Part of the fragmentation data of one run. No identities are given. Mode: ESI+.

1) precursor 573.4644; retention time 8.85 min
{"mzs": [59.0646, 191.0731],
 "intensities": [100, 11]}

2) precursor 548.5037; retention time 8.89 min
{"mzs": [107.0492, 149.0589, 167.0693, 419.3512, 451.3672, 475.3931, 475.4168, 531.4031, 531.4708, 548.4993],
 "intensities": [22, 51, 40, 85, 14, 14, 65, 52, 13, 100]}

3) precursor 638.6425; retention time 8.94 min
{"mzs": [264.2713, 266.2811, 284.2954, 509.1988, 565.2404, 603.5234, 620.6270, 621.2970, 621.3145, 638.6391],
 "intensities": [6, 5, 8, 7, 7, 11, 78, 8, 15, 100]}

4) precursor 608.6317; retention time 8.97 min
{"mzs": [111.1191, 268.2988, 286.3076, 340.3567, 590.6202, 591.3412, 591.5821, 608.6268],
 "intensities": [1, 27, 5, 11, 37, 3, 5, 100]}

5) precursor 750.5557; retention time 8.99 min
{"mzs": [88.1134, 264.2725, 343.1471, 391.2890, 432.3472, 432.3736, 632.6383, 633.6415, 709.3768, 750.5560],
 "intensities": [9, 2, 3, 2, 1, 1, 1, 2, 22, 100]}

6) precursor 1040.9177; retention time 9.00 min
{"mzs": [264.2686, 614.6217, 632.6335, 650.6438, 1040.9028],
 "intensities": [9, 7, 100, 48, 4]}

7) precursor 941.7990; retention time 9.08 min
{"mzs": [184.0747, 685.5646, 854.6963, 881.5153, 881.5659, 881.5945, 906.7310, 906.7643, 923.7685, 941.7889],
 "intensities": [13, 2, 2, 3, 2, 2, 2, 2, 2, 100]}

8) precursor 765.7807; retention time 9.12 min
{"mzs": [102.1289, 184.0725, 447.3302, 580.5303, 580.5515, 646.6385, 646.6619, 664.6589, 666.6522, 765.7759],
 "intensities": [67, 6, 9, 34, 12, 9, 5, 8, 5, 100]}

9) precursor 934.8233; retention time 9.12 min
{"mzs": [184.0733, 615.4879, 615.5162, 619.5279, 621.5455, 633.5106, 881.7836, 899.7737, 917.7419, 917.8040],
 "intensities": [20, 32, 17, 100, 32, 40, 24, 39, 63, 27]}

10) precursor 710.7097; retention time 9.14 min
{"mzs": [59.0649, 430.3791, 493.4232, 647.6511, 647.6625, 665.6627, 675.6142, 693.4929, 705.4167, 710.7139],
 "intensities": [13, 18, 24, 17, 11, 29, 14, 9, 9, 100]}

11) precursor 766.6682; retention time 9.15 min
{"mzs": [88.1134, 102.1264, 184.0728, 581.5688, 619.4760, 619.5084, 679.5615, 707.4968, 749.5143, 766.6625],
 "intensities": [18, 4, 9, 2, 3, 22, 8, 2, 3, 100]}

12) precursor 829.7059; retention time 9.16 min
{"mzs": [184.0737, 185.0705, 550.3983, 565.4457, 605.4601, 742.5728, 769.6311, 770.4575, 811.6989, 829.7049],
 "intensities": [15, 2, 3, 3, 2, 3, 4, 6, 6, 100]}

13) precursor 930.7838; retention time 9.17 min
{"mzs": [577.5245, 603.5366, 611.4462, 621.4857, 631.4933, 895.7348, 895.7615, 913.7052, 913.7521, 930.7758],
 "intensities": [5, 8, 6, 23, 15, 16, 8, 6, 6, 100]}

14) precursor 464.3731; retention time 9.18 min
{"mzs": [74.0979, 88.1139, 149.0248, 214.9458, 343.0097, 429.0768, 429.1089, 431.0876, 447.1207, 447.3398],
 "intensities": [100, 18, 24, 14, 42, 20, 20, 40, 61, 41]}

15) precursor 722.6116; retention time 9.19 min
{"mzs": [59.0648, 325.3132, 369.3505, 440.4066, 449.3523, 521.4583, 671.5667, 705.4514, 705.4963, 705.5361],
 "intensities": [23, 18, 100, 31, 10, 10, 15, 9, 37, 24]}

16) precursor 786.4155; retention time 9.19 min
{"mzs": [184.0741, 268.9421, 489.3949, 491.4041, 491.4218, 515.4067, 579.5246, 597.4847, 698.6475, 786.4100],
 "intensities": [18, 1, 2, 2, 1, 1, 3, 1, 2, 100]}

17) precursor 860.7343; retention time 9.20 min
{"mzs": [277.2162, 549.4847, 563.4630, 587.4697, 589.4816, 615.4983, 759.5562, 800.4343, 843.7042, 860.7257],
 "intensities": [7, 9, 7, 18, 16, 6, 8, 6, 44, 100]}

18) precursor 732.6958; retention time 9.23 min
{"mzs": [88.1132, 184.0744, 369.3439, 369.3563, 370.3506, 371.3531, 431.3630, 435.3871, 697.5903, 732.6984],
 "intensities": [17, 10, 2, 1, 4, 3, 1, 1, 5, 100]}

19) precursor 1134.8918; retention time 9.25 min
{"mzs": [385.2319, 403.2408, 557.3706, 557.3812, 557.3927, 701.4885, 701.5085, 709.6212, 1074.8241, 1134.8855],
 "intensities": [2, 2, 2, 2, 3, 5, 19, 2, 2, 100]}

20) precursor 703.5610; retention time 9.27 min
{"mzs": [184.0700, 247.1307, 317.2122, 335.2234, 614.4714, 615.4739, 685.5484, 685.5610, 686.5484, 703.5604],
 "intensities": [10, 4, 4, 5, 5, 27, 4, 10, 5, 100]}

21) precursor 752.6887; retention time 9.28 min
{"mzs": [88.1132, 345.2472, 361.2849, 389.3075, 619.4861, 634.5127, 734.6185, 735.5598, 750.2646, 752.6843],
 "intensities": [35, 2, 2, 1, 2, 1, 1, 3, 1, 100]}

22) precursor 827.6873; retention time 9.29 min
{"mzs": [59.0742, 184.0747, 742.5869, 767.4867, 767.6232, 767.6666, 769.6230, 783.5001, 810.6113, 827.6849],
 "intensities": [3, 11, 7, 6, 5, 7, 3, 2, 3, 100]}

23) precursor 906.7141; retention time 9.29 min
{"mzs": [293.2123, 577.5114, 579.5316, 597.4861, 605.4769, 615.4985, 633.5091, 855.7378, 871.7590, 889.7519],
 "intensities": [23, 21, 48, 13, 100, 23, 94, 18, 13, 19]}

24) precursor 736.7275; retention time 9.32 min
{"mzs": [437.3667, 439.3776, 463.3774, 491.4089, 519.4442, 521.4572, 549.4917, 575.5033, 701.5751, 736.7267],
 "intensities": [45, 95, 100, 28, 37, 31, 33, 100, 39, 90]}

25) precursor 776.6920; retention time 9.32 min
{"mzs": [88.1141, 184.0740, 574.4955, 574.5073, 716.4504, 716.4613, 734.4634, 742.5405, 758.5668, 758.6232],
 "intensities": [45, 45, 24, 14, 50, 55, 21, 40, 100, 16]}

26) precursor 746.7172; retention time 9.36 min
{"mzs": [102.1286, 102.1424, 184.0713, 449.3955, 523.4807, 626.3059, 660.6591, 678.6953, 711.6432, 746.7145],
 "intensities": [24, 4, 18, 18, 6, 2, 5, 7, 2, 100]}

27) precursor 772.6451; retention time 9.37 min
{"mzs": [184.0735, 347.2180, 499.3768, 501.3891, 516.4089, 549.4876, 687.5578, 687.5833, 695.5996, 772.6375],
 "intensities": [8, 1, 8, 8, 1, 34, 10, 4, 5, 100]}

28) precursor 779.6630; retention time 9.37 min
{"mzs": [221.0472, 222.0489, 473.3347, 474.3358, 492.3409, 732.5847, 743.4698, 744.6234, 761.6496, 762.6299],
 "intensities": [10, 6, 16, 8, 12, 9, 6, 100, 8, 31]}

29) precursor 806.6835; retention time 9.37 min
{"mzs": [88.1140, 184.0735, 495.4411, 549.4855, 575.4940, 575.5220, 576.5026, 577.5225, 603.5435, 806.6797],
 "intensities": [10, 44, 59, 11, 13, 17, 10, 37, 10, 100]}

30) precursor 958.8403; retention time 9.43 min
{"mzs": [88.1125, 337.2723, 613.4791, 623.4963, 647.5021, 649.5317, 898.7136, 923.7558, 941.7168, 958.8329],
 "intensities": [6, 1, 1, 2, 16, 1, 1, 1, 4, 100]}

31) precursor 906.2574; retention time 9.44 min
{"mzs": [221.0860, 225.0433, 281.0497, 341.0165, 355.0681, 359.0295, 429.0877, 870.7532, 893.7209, 906.2546],
 "intensities": [3, 2, 3, 3, 12, 2, 18, 2, 2, 100]}

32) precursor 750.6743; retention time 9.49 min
{"mzs": [88.1133, 451.3802, 453.3975, 477.3959, 479.3981, 507.4383, 549.4847, 575.4992, 732.7142, 750.6729],
 "intensities": [21, 1, 1, 2, 1, 1, 2, 1, 1, 100]}

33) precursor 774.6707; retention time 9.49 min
{"mzs": [88.1138, 184.0773, 473.3354, 518.4928, 573.4914, 579.5349, 689.5701, 756.5277, 756.5602, 774.6744],
 "intensities": [21, 25, 11, 15, 8, 14, 6, 6, 54, 100]}

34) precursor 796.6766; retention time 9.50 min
{"mzs": [102.1291, 184.0769, 197.0793, 620.5184, 620.5544, 707.6135, 707.6453, 713.3403, 745.5071, 796.6880],
 "intensities": [6, 20, 14, 100, 7, 17, 14, 7, 11, 39]}

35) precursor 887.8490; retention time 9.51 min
{"mzs": [574.4816, 575.4938, 576.4945, 786.5884, 786.6248, 827.6893, 828.6949, 845.7142, 870.7241, 887.8511],
 "intensities": [25, 100, 72, 30, 27, 32, 52, 24, 74, 36]}

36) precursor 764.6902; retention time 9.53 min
{"mzs": [102.1285, 465.3872, 467.4066, 493.4251, 519.4423, 521.4579, 547.4647, 575.5007, 579.5314, 747.6436],
 "intensities": [38, 36, 27, 100, 24, 29, 51, 18, 71, 10]}

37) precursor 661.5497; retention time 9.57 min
{"mzs": [293.2089, 661.5502],
 "intensities": [11, 100]}

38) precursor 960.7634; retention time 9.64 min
{"mzs": [88.1126, 623.5068, 625.5159, 625.5287, 647.4974, 649.5189, 651.5259, 673.5155, 943.7477, 960.7531],
 "intensities": [6, 3, 3, 3, 4, 28, 3, 3, 4, 100]}

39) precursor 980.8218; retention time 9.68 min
{"mzs": [291.2317, 347.2568, 655.4933, 963.7294],
 "intensities": [9, 2, 12, 100]}

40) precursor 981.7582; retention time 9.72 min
{"mzs": [291.2266, 292.2348, 347.2587, 655.4883, 656.4960, 921.6081, 963.7250, 964.7270, 981.7620],
 "intensities": [6, 3, 3, 6, 9, 2, 4, 100, 27]}

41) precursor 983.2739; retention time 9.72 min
{"mzs": [281.0473, 283.0525, 355.0640, 356.0646, 357.0613, 429.0880, 431.0843, 445.3658, 965.7418, 983.2677],
 "intensities": [9, 6, 5, 5, 4, 7, 8, 12, 56, 100]}

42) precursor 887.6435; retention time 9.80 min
{"mzs": [575.5022, 576.5062, 577.5164, 578.5209, 613.4826, 614.4832, 870.7243, 887.6560],
 "intensities": [58, 100, 8, 14, 2, 4, 28, 3]}

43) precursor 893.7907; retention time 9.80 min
{"mzs": [571.4720, 572.4745, 573.4871, 574.4899, 595.4729, 596.4731, 597.4856, 598.4874, 622.4906, 876.7108],
 "intensities": [31, 55, 55, 99, 19, 42, 22, 43, 36, 100]}

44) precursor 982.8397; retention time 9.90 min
{"mzs": [88.1139, 824.6809, 900.7088, 900.7667, 924.7000, 924.7485, 965.7198, 965.7502, 979.6780, 982.8399],
 "intensities": [9, 2, 19, 2, 2, 3, 11, 9, 3, 100]}

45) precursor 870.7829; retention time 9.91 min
{"mzs": [572.4746, 573.4808, 574.4897, 575.4926, 576.5048, 577.5084, 596.4756, 597.4789, 599.4901, 853.7150],
 "intensities": [37, 63, 55, 69, 36, 37, 25, 40, 33, 100]}

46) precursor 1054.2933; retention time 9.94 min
{"mzs": [221.0833, 281.0502, 341.0196, 355.0688, 415.0366, 429.0858, 503.1053, 577.1212, 1037.2697, 1054.2922],
 "intensities": [3, 5, 2, 12, 2, 7, 7, 1, 3, 100]}

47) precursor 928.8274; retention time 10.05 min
{"mzs": [74.0980, 88.1135, 102.1288, 601.5164, 603.5353, 835.5127, 911.7271, 925.7860, 928.8241],
 "intensities": [1, 1, 39, 1, 7, 1, 5, 1, 100]}

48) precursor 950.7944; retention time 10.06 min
{"mzs": [88.1134, 493.3825, 599.5039, 602.5228, 619.5182, 829.7031, 830.7077, 915.8415, 933.7656, 950.7931],
 "intensities": [12, 2, 1, 1, 1, 25, 6, 1, 3, 100]}

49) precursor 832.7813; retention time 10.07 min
{"mzs": [533.4551, 535.4717, 547.4702, 559.4689, 561.4874, 573.4880, 575.5029, 587.5019, 601.5184, 815.7077],
 "intensities": [14, 100, 22, 23, 64, 69, 15, 21, 9, 14]}

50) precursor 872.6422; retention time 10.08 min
{"mzs": [573.4847, 574.4897, 575.4963, 576.5060, 577.5092, 598.4906, 599.4937, 600.5067, 601.5102, 855.7334],
 "intensities": [49, 92, 100, 75, 55, 59, 73, 31, 33, 70]}

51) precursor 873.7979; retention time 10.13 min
{"mzs": [551.4929, 574.4877, 575.4955, 576.5011, 577.5078, 578.5126, 598.4904, 599.4941, 600.4991, 856.7359],
 "intensities": [21, 33, 57, 91, 70, 55, 24, 56, 56, 100]}

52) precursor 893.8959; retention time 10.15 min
{"mzs": [88.1136, 89.1165, 577.5087, 578.5148, 579.5244, 580.5276, 605.5364, 606.5399, 858.7059, 875.7064],
 "intensities": [100, 32, 34, 43, 50, 42, 59, 56, 31, 29]}

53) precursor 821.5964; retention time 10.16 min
{"mzs": [521.4564, 522.4586, 523.4710, 524.4744, 547.4702, 548.4746, 549.4875, 550.4905, 575.5026, 576.5062],
 "intensities": [47, 57, 58, 72, 77, 100, 41, 53, 59, 89]}

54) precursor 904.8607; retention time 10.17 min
{"mzs": [102.1289, 575.5018, 576.5032, 577.5084, 603.5335, 887.7130, 887.7656, 901.7220],
 "intensities": [100, 3, 3, 2, 3, 4, 3, 12]}

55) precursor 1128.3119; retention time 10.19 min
{"mzs": [221.0845, 281.0496, 295.1076, 341.0155, 355.0708, 429.0872, 503.0985, 846.7491, 872.7425, 1128.3064],
 "intensities": [3, 4, 2, 2, 12, 10, 4, 3, 2, 100]}

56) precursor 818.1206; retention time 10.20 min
{"mzs": [184.0744, 252.2664, 252.2832, 516.5106, 518.5284, 520.4859, 520.5309, 520.5499, 800.7846, 800.8171],
 "intensities": [16, 16, 3, 10, 100, 8, 4, 6, 41, 5]}

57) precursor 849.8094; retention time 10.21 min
{"mzs": [549.4786, 550.4865, 551.4922, 552.4951, 574.4892, 575.4938, 576.4990, 577.5081, 578.5123, 603.5223],
 "intensities": [59, 86, 100, 71, 42, 92, 100, 71, 66, 37]}

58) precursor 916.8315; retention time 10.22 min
{"mzs": [88.1139, 601.5162, 603.5327, 605.5463, 617.5120, 899.7653, 913.8800, 916.8253],
 "intensities": [48, 5, 24, 15, 2, 4, 2, 100]}

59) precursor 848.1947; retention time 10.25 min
{"mzs": [547.4696, 548.4737, 549.4863, 550.4899, 573.4856, 574.4896, 575.5010, 576.5054, 602.5203, 830.7268],
 "intensities": [18, 35, 48, 93, 46, 100, 35, 75, 30, 19]}

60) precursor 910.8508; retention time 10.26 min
{"mzs": [563.5018, 575.4969, 589.5186, 599.4980, 601.5116, 611.5027, 613.5138, 651.5331, 892.8441, 893.7557],
 "intensities": [22, 20, 28, 17, 18, 18, 24, 17, 100, 36]}

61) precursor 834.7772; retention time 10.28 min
{"mzs": [535.4721, 537.4880, 547.4711, 549.4861, 561.4871, 563.5016, 575.5031, 577.5184, 589.5190, 817.7332],
 "intensities": [50, 88, 7, 30, 100, 46, 98, 7, 15, 4]}

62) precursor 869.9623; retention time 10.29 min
{"mzs": [184.0708, 535.4758, 537.4885, 549.4916, 561.4865, 563.5182, 572.5773, 575.5059, 591.5277, 782.5739],
 "intensities": [12, 22, 69, 18, 42, 13, 30, 47, 11, 100]}

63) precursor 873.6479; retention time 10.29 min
{"mzs": [573.4855, 574.4897, 575.5013, 576.5045, 577.5171, 578.5206, 599.5018, 600.5051, 602.5203, 856.7446],
 "intensities": [22, 31, 96, 100, 20, 28, 69, 88, 17, 54]}

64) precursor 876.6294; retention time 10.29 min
{"mzs": [575.4952, 576.5038, 577.5073, 578.5119, 579.5175, 601.5110, 602.5103, 603.5157, 858.7559, 859.7589],
 "intensities": [31, 69, 87, 100, 47, 62, 72, 42, 30, 45]}

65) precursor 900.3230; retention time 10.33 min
{"mzs": [576.5042, 599.5027, 600.5057, 601.5175, 602.5210, 603.5322, 604.5372, 626.5195, 864.7489, 882.7606],
 "intensities": [11, 39, 81, 50, 100, 15, 28, 14, 6, 49]}

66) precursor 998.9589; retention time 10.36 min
{"mzs": [88.1142, 116.1435, 649.5118, 651.5313, 653.5537, 697.5114, 848.7726, 981.7639, 981.8005, 998.9601],
 "intensities": [16, 18, 9, 49, 91, 11, 30, 10, 13, 100]}

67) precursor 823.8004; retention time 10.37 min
{"mzs": [523.4718, 524.4753, 549.4875, 550.4906, 551.5029, 552.5070, 577.5187, 578.5220, 806.7248, 821.1154],
 "intensities": [39, 61, 62, 100, 17, 31, 27, 59, 3, 2]}

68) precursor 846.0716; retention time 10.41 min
{"mzs": [184.0657, 264.2607, 548.5751, 758.5278, 758.5741, 758.5969, 828.8304],
 "intensities": [12, 3, 12, 9, 100, 5, 44]}

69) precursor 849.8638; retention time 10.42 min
{"mzs": [549.4863, 550.4897, 551.5020, 552.5054, 575.5021, 576.5048, 577.5172, 578.5203, 604.5363, 832.7451],
 "intensities": [36, 58, 37, 59, 71, 100, 22, 42, 13, 7]}

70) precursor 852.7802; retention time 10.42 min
{"mzs": [550.4882, 551.4958, 552.5024, 553.5084, 575.4995, 576.5037, 577.5106, 578.5142, 579.5187, 852.7797],
 "intensities": [10, 12, 20, 13, 8, 16, 22, 29, 20, 100]}

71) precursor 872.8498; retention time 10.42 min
{"mzs": [203.1794, 287.2398, 313.2748, 551.5017, 573.4843, 575.4987, 577.5139, 599.4991, 601.5189, 855.7421],
 "intensities": [5, 8, 15, 93, 20, 87, 19, 100, 16, 36]}

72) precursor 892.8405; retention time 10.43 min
{"mzs": [88.1138, 323.1000, 575.4897, 577.5265, 579.5237, 593.3874, 605.5441, 827.6785, 845.6536, 875.7016],
 "intensities": [66, 34, 48, 100, 64, 43, 44, 68, 35, 35]}

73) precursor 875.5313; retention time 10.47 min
{"mzs": [263.2366, 575.5020, 576.5067, 577.5171, 578.5212, 601.5173, 602.5223, 603.5329, 857.7574, 858.7610],
 "intensities": [4, 91, 37, 84, 35, 100, 42, 6, 8, 8]}

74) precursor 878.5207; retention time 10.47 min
{"mzs": [575.4991, 576.5090, 577.5080, 578.5151, 579.5236, 580.5272, 601.5165, 602.5194, 603.5240, 604.5285],
 "intensities": [21, 45, 93, 100, 67, 52, 18, 40, 80, 64]}

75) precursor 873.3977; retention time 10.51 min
{"mzs": [537.4841, 551.5130, 563.4935, 573.4858, 575.5046, 576.5109, 577.5201, 599.5025, 601.5207, 855.7480],
 "intensities": [18, 10, 16, 19, 100, 7, 26, 66, 39, 25]}

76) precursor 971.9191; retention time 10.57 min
{"mzs": [88.1137, 89.1167, 689.4653, 855.7321, 864.5500, 894.6060, 954.6930, 954.8012, 954.8245, 968.7756],
 "intensities": [100, 9, 5, 5, 9, 5, 8, 8, 9, 5]}

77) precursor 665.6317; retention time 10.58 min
{"mzs": [147.1167, 161.1334, 243.2114, 367.3382, 368.3405, 369.3524, 370.3562],
 "intensities": [2, 3, 2, 2, 5, 69, 100]}

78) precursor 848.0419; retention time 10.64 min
{"mzs": [184.0688, 369.3530, 548.4703, 550.4880, 551.4871, 574.4930, 760.5851, 830.7276, 830.7641, 830.8210],
 "intensities": [8, 7, 15, 27, 18, 14, 100, 30, 11, 11]}

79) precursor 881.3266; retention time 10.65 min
{"mzs": [577.5117, 578.5187, 579.5234, 580.5252, 581.5281, 604.5361, 605.5396, 606.5419, 607.5474, 863.7849],
 "intensities": [9, 33, 74, 100, 61, 14, 36, 57, 46, 6]}

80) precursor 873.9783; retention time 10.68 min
{"mzs": [574.4907, 574.5907, 575.5003, 576.5041, 578.5220, 599.4987, 600.5055, 786.5920, 856.7373, 856.8411],
 "intensities": [27, 42, 59, 100, 20, 38, 69, 60, 53, 39]}

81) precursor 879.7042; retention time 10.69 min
{"mzs": [576.5065, 577.5141, 578.5198, 579.5244, 580.5280, 581.5396, 603.5323, 604.5367, 605.5394, 606.5428],
 "intensities": [5, 21, 66, 100, 69, 7, 6, 35, 66, 48]}

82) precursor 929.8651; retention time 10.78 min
{"mzs": [604.5388, 605.5471, 606.5521, 627.5310, 628.5335, 629.5499, 630.5508, 632.5690, 656.5658, 912.8077],
 "intensities": [24, 41, 73, 40, 86, 50, 100, 33, 30, 66]}

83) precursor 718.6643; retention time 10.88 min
{"mzs": [147.1182, 161.1330, 243.2079, 287.2734, 369.3516, 397.3820],
 "intensities": [3, 3, 2, 2, 100, 23]}

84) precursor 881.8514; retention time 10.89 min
{"mzs": [577.5189, 578.5197, 579.5262, 580.5316, 581.5391, 582.5422, 605.5502, 606.5511, 607.5565, 608.5585],
 "intensities": [25, 36, 100, 79, 70, 50, 25, 36, 81, 81]}

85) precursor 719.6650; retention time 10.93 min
{"mzs": [147.1146, 161.1340, 175.1483, 243.2115, 257.2292, 287.2818, 369.3524, 370.3546, 397.3803, 398.3835],
 "intensities": [3, 5, 3, 3, 3, 3, 100, 45, 4, 6]}

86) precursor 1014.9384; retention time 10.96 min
{"mzs": [88.1083, 88.1144, 102.1288, 1014.9316],
 "intensities": [1, 2, 19, 100]}

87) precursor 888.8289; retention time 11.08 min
{"mzs": [575.4998, 587.5375, 589.5531, 591.5696, 601.5197, 603.5316, 615.5699, 617.5836, 871.8111, 888.8245],
 "intensities": [4, 4, 57, 53, 14, 6, 12, 8, 16, 100]}

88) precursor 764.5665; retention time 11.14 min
{"mzs": [102.1285, 287.2733, 327.2969, 369.3492, 415.0140, 575.5190, 579.5323, 623.5121, 729.5962, 764.5735],
 "intensities": [12, 1, 1, 5, 2, 1, 17, 3, 2, 100]}

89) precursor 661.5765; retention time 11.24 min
{"mzs": [257.2294, 293.2457, 557.3264, 661.5803],
 "intensities": [4, 9, 6, 100]}

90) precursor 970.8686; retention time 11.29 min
{"mzs": [575.5012, 603.5330, 605.5444, 669.5792, 671.5952, 672.5712, 673.5895, 875.5964, 953.8840, 970.8685],
 "intensities": [5, 17, 4, 5, 32, 6, 10, 5, 7, 100]}

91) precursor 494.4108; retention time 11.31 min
{"mzs": [60.0827, 88.1144, 102.1285, 103.1309, 104.1378, 265.9716, 392.2839, 477.2387, 494.4039],
 "intensities": [4, 7, 100, 44, 2, 2, 5, 3, 47]}

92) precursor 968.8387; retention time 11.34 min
{"mzs": [599.5038, 601.5164, 603.5397, 669.6154, 671.6292, 673.6491, 951.8718],
 "intensities": [6, 8, 4, 38, 100, 4, 33]}

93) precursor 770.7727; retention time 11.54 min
{"mzs": [111.1169, 167.1750, 447.4960, 473.5049, 475.5245, 490.5364, 529.5612, 569.5985, 753.7528, 770.7727],
 "intensities": [5, 4, 4, 11, 26, 5, 8, 8, 97, 100]}

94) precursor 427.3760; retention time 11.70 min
{"mzs": [262.9813, 281.0719, 309.0411, 323.0357, 342.9211, 344.9881, 366.9283, 367.0622, 367.0850, 384.9685],
 "intensities": [90, 36, 29, 100, 40, 83, 31, 42, 73, 85]}

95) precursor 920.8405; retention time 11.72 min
{"mzs": [367.3396, 369.3507, 461.4265, 473.4364, 579.5252, 621.5618, 623.5772, 647.5837, 647.6307, 920.8425],
 "intensities": [4, 8, 3, 3, 4, 4, 100, 13, 13, 77]}

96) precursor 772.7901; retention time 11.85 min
{"mzs": [111.1190, 125.1338, 139.1493, 184.0759, 279.2363, 298.2741, 475.5232, 492.5527, 755.7618, 772.7880],
 "intensities": [4, 3, 5, 4, 3, 4, 37, 7, 81, 100]}

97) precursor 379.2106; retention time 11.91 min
{"mzs": [88.1172, 149.0210, 214.9531, 256.9652, 258.9637, 275.0133, 276.9669, 300.8841, 304.9074, 319.0355],
 "intensities": [22, 67, 100, 21, 71, 47, 24, 25, 27, 25]}

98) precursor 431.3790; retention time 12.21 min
{"mzs": [88.1134, 89.1175, 165.0905, 165.1155, 166.0945, 167.0967, 192.1089, 205.1250, 248.1774, 431.3790],
 "intensities": [13, 3, 10, 3, 9, 4, 3, 3, 3, 100]}

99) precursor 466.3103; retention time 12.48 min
{"mzs": [88.1138, 136.9223, 323.1241, 405.9101, 431.0838, 433.0811, 449.1207],
 "intensities": [100, 20, 5, 35, 51, 12, 6]}

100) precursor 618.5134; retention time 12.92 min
{"mzs": [88.1135, 102.1262, 228.2669, 413.2670, 618.5132],
 "intensities": [36, 8, 6, 13, 100]}

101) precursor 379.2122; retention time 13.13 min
{"mzs": [149.0233, 214.9533, 232.9656, 256.9626, 257.0012, 258.9665, 274.9730, 275.0140, 318.9992, 319.1893],
 "intensities": [36, 100, 30, 25, 18, 45, 27, 23, 20, 11]}

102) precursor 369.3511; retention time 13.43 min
{"mzs": [147.1155, 161.1308, 164.9545, 182.9653, 192.9595, 221.0073, 266.9785, 311.1262, 352.2002, 369.3526],
 "intensities": [7, 7, 23, 13, 10, 8, 80, 8, 7, 100]}

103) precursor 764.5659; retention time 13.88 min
{"mzs": [102.1288, 184.0733, 579.5321, 764.5711],
 "intensities": [13, 1, 25, 100]}

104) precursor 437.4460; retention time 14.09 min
{"mzs": [88.1128, 149.0232, 256.9628, 274.9744, 316.9894, 377.1259, 377.1992, 377.2437, 420.3230, 437.4456],
 "intensities": [62, 18, 100, 28, 14, 19, 23, 24, 29, 20]}

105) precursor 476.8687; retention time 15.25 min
{"mzs": [88.1129, 89.0616, 177.1122, 459.2788],
 "intensities": [37, 7, 29, 100]}

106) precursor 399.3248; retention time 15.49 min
{"mzs": [173.0942, 199.0735, 256.9644, 274.9754, 299.1629, 338.9672, 339.1525, 356.9770, 381.3146, 399.3241],
 "intensities": [5, 6, 20, 5, 10, 53, 5, 9, 24, 100]}

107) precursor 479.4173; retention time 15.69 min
{"mzs": [88.1134, 89.1166],
 "intensities": [100, 22]}

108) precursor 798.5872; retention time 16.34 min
{"mzs": [149.0241, 167.0337, 261.1477, 279.1599, 391.2839, 408.3070, 738.4116, 798.5912],
 "intensities": [21, 8, 4, 9, 100, 2, 2, 12]}

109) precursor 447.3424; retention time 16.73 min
{"mzs": [149.0236, 280.9646, 282.9631, 308.9951, 333.2972, 365.1375, 386.9493, 387.0243, 387.1992, 447.3477],
 "intensities": [93, 23, 23, 30, 18, 65, 27, 60, 27, 100]}

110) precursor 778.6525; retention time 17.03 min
{"mzs": [221.0478, 237.0434, 473.3272, 479.3094, 489.3261, 491.3419, 731.5837, 743.6206, 761.6351, 778.6572],
 "intensities": [12, 12, 17, 5, 6, 20, 6, 100, 29, 73]}

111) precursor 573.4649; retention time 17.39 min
{"mzs": [59.0628, 59.0867, 182.1903, 183.1915, 415.2654, 513.1743, 573.4650],
 "intensities": [30, 1, 11, 1, 4, 3, 100]}

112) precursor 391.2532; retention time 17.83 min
{"mzs": [71.0872, 113.1330, 149.0231, 167.0338, 279.1586],
 "intensities": [3, 2, 100, 12, 6]}

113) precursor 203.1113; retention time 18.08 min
{"mzs": [82.9999, 101.0093, 101.9511, 119.0184, 125.0221, 143.0173, 143.0551, 161.0309, 161.0652, 161.9699],
 "intensities": [54, 100, 8, 29, 7, 33, 77, 12, 47, 11]}

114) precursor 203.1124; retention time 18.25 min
{"mzs": [82.9995, 101.0088, 111.0062, 119.0176, 143.0177, 143.0544, 161.0245, 161.0663, 186.1086, 203.1117],
 "intensities": [74, 100, 8, 16, 14, 50, 12, 31, 9, 17]}

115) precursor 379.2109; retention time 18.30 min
{"mzs": [172.9429, 196.9410, 214.9530, 232.9633, 256.9671, 256.9965, 258.9425, 258.9651, 274.9762, 275.0079],
 "intensities": [15, 8, 100, 26, 35, 13, 9, 19, 15, 11]}

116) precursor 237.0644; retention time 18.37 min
{"mzs": [98.9757, 116.9669, 116.9852, 158.9956, 159.0317, 177.0066, 177.0435, 195.0361, 219.0170, 219.0549],
 "intensities": [100, 5, 7, 54, 22, 17, 7, 14, 5, 14]}

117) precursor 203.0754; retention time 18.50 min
{"mzs": [82.9986, 101.0083, 102.0094, 111.0035, 119.0194, 143.0210, 143.0564, 161.0289, 161.0671, 203.0794],
 "intensities": [70, 100, 4, 8, 21, 17, 37, 16, 27, 20]}

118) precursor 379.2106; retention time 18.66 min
{"mzs": [149.0235, 172.9433, 196.9435, 214.9533, 232.9641, 256.9633, 256.9998, 258.9597, 274.9744, 275.0106],
 "intensities": [7, 12, 6, 100, 22, 25, 6, 23, 9, 10]}

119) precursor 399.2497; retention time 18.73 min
{"mzs": [174.9388, 180.9734, 199.0751, 214.9546, 256.9637, 274.9763, 299.1606, 338.9674, 356.9795, 399.2474],
 "intensities": [9, 8, 13, 20, 57, 14, 26, 100, 21, 74]}

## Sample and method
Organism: Homo sapiens
Study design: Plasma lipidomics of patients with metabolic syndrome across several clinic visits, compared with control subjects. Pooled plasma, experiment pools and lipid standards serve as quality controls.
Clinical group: metabolic syndrome
Time: visit 4
Material: plasma
Project: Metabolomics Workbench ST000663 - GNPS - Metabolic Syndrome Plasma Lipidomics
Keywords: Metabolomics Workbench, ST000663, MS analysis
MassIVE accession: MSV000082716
